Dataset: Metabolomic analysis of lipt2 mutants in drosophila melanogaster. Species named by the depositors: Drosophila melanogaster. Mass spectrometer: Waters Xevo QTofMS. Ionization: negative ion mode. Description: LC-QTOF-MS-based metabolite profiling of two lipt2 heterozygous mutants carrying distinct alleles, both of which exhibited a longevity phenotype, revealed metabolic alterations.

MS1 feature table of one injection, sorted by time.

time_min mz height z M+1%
0.25 118.917 2.6e1 - -
0.32 187.011 1.4e2 - -
0.33 201.026 5.2e2 1 17
0.33 365.042 1.6e1 - -
0.35 127.002 1.4e2 - -
0.35 299.006 1.2e2 1 25
0.35 532.930 6.1e1 - -
0.35 240.969 2.0e1 - -
0.36 156.992 1.1e3 1 5
0.36 141.017 1.0e3 1 6
0.36 336.972 1.4e2 - -
0.36 238.996 1.1e2 - -
0.36 494.959 7.2e1 - -
0.36 223.021 5.7e1 - -
0.36 173.105 5.6e1 - -
0.36 614.930 4.3e1 - -
0.37 480.979 2.9e1 - -
0.38 236.065 1.5e2 - -
0.38 252.041 9.8e1 - -
0.39 154.063 7.8e2 1 9
0.39 152.084 4.7e2 - -
0.40 334.131 4.9e1 - -
0.40 170.044 3.9e1 - -
0.42 88.042 1.7e2 - -
0.43 124.008 1.3e3 1 5
0.43 145.063 5.1e2 1 9
0.43 325.127 1.4e2 - -
0.43 104.036 1.0e2 - -
0.43 119.037 9.7e1 - -
0.43 239.078 8.1e1 - -
0.43 298.116 5.4e1 - -
0.43 74.025 2.3e1 - -
0.44 179.056 6.9e2 1 8
0.44 89.026 1.5e2 - -
0.44 304.072 1.5e2 - -
0.44 101.025 1.4e2 - -
0.44 430.158 1.2e2 - -
0.44 161.047 9.9e1 - -
0.44 118.052 9.3e1 - -
0.44 113.026 8.9e1 - -
